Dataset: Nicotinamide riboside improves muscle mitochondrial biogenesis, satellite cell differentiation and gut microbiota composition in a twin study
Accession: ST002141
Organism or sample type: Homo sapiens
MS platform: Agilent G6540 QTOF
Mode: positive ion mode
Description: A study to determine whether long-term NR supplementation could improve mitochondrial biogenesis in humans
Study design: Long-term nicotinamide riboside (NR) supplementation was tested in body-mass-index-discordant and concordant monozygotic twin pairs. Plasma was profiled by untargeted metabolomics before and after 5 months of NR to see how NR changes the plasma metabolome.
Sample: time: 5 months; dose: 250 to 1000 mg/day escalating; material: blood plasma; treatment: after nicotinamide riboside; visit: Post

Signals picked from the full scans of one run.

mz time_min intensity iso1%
211.169 11.47 5.2e2 -
356.315 11.47 4.7e2 -
282.279 11.48 1.3e3 -
251.185 11.48 7.6e2 -
251.156 11.48 7.2e2 -
297.243 11.48 5.0e2 -
300.290 11.48 4.2e2 -
498.405 11.49 6.1e2 -
182.138 11.49 4.6e2 -
200.129 11.49 4.1e2 -
203.064 11.50 1.2e3 -
396.357 11.50 6.0e2 -
601.471 11.50 6.0e2 -
199.179 11.50 5.2e2 -
198.185 11.50 4.2e2 -
312.166 11.50 3.7e2 -
337.326 11.51 1.1e3 -
385.350 11.51 8.4e2 -
281.243 11.51 3.9e2 -
239.147 11.52 9.0e2 -
138.102 11.52 5.8e2 -
142.123 11.52 4.5e2 -
383.402 11.52 4.4e2 -
185.164 11.52 4.0e2 -
378.325 11.53 1.1e3 -
408.331 11.53 6.2e2 -
224.129 11.54 5.7e2 -
484.407 11.54 5.6e2 -
124.039 11.54 5.3e2 -
174.127 11.54 4.2e2 -
466.372 11.54 3.8e2 -
343.296 11.55 1.3e3 -
289.292 11.55 6.2e2 -
325.206 11.55 4.2e2 -
309.298 11.56 8.6e2 -
422.345 11.56 5.7e2 -
228.229 11.56 5.3e2 -
245.192 11.56 5.3e2 -
123.055 11.56 4.8e2 -
110.060 11.56 4.5e2 -
350.288 11.56 4.3e2 -
711.210 11.56 3.8e2 -
72.044 11.57 1.0e3 -
172.169 11.57 8.9e2 -
193.146 11.57 5.3e2 -
152.117 11.57 4.6e2 -
223.214 11.57 4.5e2 -
258.223 11.57 3.9e2 -
227.174 11.58 1.9e3 -
167.116 11.58 6.2e2 -
149.023 11.58 4.4e2 -
169.085 11.58 4.2e2 -
194.152 11.58 4.1e2 -
235.132 11.59 4.4e2 -
616.484 11.59 4.2e2 -
83.060 11.59 4.2e2 -
211.173 11.59 3.9e2 -
184.986 11.59 3.8e2 -
230.175 11.60 6.5e2 -
131.081 11.60 5.7e2 -
372.347 11.60 5.0e2 -
211.146 11.60 4.7e2 -
225.194 11.60 3.8e2 -
223.217 11.61 5.1e2 -
240.149 11.61 4.5e2 -
421.351 11.61 4.3e2 -
147.983 11.62 6.1e2 -
256.178 11.62 5.4e2 -
243.133 11.62 5.3e2 -
283.173 11.62 4.8e2 -
155.117 11.62 4.6e2 -
183.100 11.62 3.8e2 -
429.340 11.63 5.8e2 -
352.322 11.63 5.2e2 -
255.206 11.63 4.9e2 -
708.509 11.63 4.8e2 -
176.141 11.63 4.5e2 -
454.372 11.64 6.2e2 -
131.162 11.64 5.8e2 -
396.352 11.64 4.1e2 -
344.300 11.64 4.0e2 -
311.187 11.64 3.9e2 -
199.131 11.65 1.2e3 -
211.140 11.65 5.5e2 -
629.503 11.65 4.7e2 -
182.137 11.65 4.3e2 -
341.357 11.65 3.9e2 -
288.253 11.65 3.8e2 -
334.304 11.66 7.9e2 -
193.143 11.66 6.9e2 -
111.055 11.66 5.0e2 -
395.166 11.66 3.8e2 -
351.329 11.67 8.8e2 -
440.384 11.67 5.9e2 -
392.290 11.67 5.8e2 -
498.409 11.67 4.5e2 -
358.093 11.68 1.2e3 -
202.144 11.68 5.9e2 -
199.180 11.68 5.1e2 -
256.227 11.68 3.8e2 -
149.025 11.68 3.8e2 -
334.310 11.69 6.1e2 -
167.155 11.69 5.7e2 -
318.025 11.69 5.5e2 -
406.205 11.69 4.6e2 -
454.378 11.70 7.2e2 -
364.306 11.70 5.5e2 -
185.164 11.70 5.4e2 -
214.142 11.70 4.9e2 -
209.201 11.70 4.1e2 -
344.227 11.70 4.0e2 -
367.377 11.70 3.8e2 -
237.233 11.71 9.7e2 -
262.252 11.71 9.2e2 -
181.170 11.71 6.7e2 -
378.323 11.72 1.1e3 -
325.201 11.73 7.4e2 -
206.191 11.73 7.0e2 -
211.169 11.73 6.1e2 -
356.077 11.73 5.2e2 -
366.321 11.73 4.0e2 -
257.221 11.74 6.8e2 -
143.155 11.74 4.6e2 -
131.081 11.74 4.3e2 -
378.326 11.75 1.0e3 -
365.344 11.75 7.4e2 -
224.128 11.75 6.9e2 -
200.164 11.75 6.9e2 -
672.526 11.76 7.4e2 -
453.340 11.76 6.6e2 -
325.204 11.76 6.1e2 -
290.284 11.76 5.2e2 -
201.100 11.76 3.8e2 -
438.339 11.76 3.8e2 -
152.118 11.77 7.8e2 -
337.327 11.77 6.2e2 -
197.081 11.77 4.0e2 -
354.336 11.78 7.2e2 -
208.169 11.79 9.0e2 -
396.357 11.79 5.6e2 -
660.505 11.79 4.5e2 -
223.214 11.79 4.4e2 -
172.167 11.79 4.2e2 -
528.437 11.79 4.2e2 -
394.164 11.80 9.1e2 -
289.293 11.80 7.2e2 -
145.075 11.80 6.1e2 -
172.134 11.80 5.0e2 -
197.128 11.80 4.5e2 -
298.248 11.80 4.3e2 -
311.186 11.80 4.2e2 -
679.511 11.80 4.0e2 -
280.237 11.81 5.5e2 -
147.054 11.81 5.1e2 -
256.174 11.81 4.6e2 -
470.372 11.81 4.4e2 -
305.270 11.81 4.0e2 -
203.064 11.82 1.1e3 -
334.307 11.82 6.0e2 -
312.155 11.82 5.7e2 -
365.348 11.82 4.2e2 -
298.044 11.82 3.7e2 -
325.201 11.83 5.8e2 -
356.316 11.83 4.7e2 -
349.295 11.83 4.4e2 -
124.040 11.83 4.1e2 -
498.405 11.85 5.9e2 -
279.159 11.85 5.5e2 -
146.060 11.85 4.3e2 -
226.126 11.85 4.1e2 -
74.096 11.86 7.0e2 -
213.144 11.86 6.8e2 -
306.280 11.86 6.6e2 -
209.166 11.86 5.3e2 -
256.229 11.86 4.8e2 -
167.155 11.86 4.0e2 -
708.511 11.87 5.3e2 -
123.056 11.87 4.6e2 -
141.957 11.87 4.0e2 -
410.345 11.88 6.3e2 -
422.347 11.88 6.1e2 -
429.340 11.88 5.4e2 -
235.134 11.88 4.7e2 -
295.225 11.88 4.0e2 -
437.370 11.88 3.9e2 -
133.077 11.89 6.7e2 -
528.436 11.89 5.8e2 -
294.254 11.89 5.1e2 -
107.070 11.89 5.0e2 -
346.133 11.89 4.6e2 -
216.160 11.89 4.2e2 -
294.204 11.89 4.0e2 -
157.170 11.90 6.2e2 -
297.243 11.90 5.6e2 -
228.136 11.90 4.6e2 -
484.392 11.90 4.4e2 -
149.023 11.90 4.1e2 -
408.330 11.91 7.1e2 -
152.118 11.91 5.9e2 -
300.204 11.91 5.3e2 -
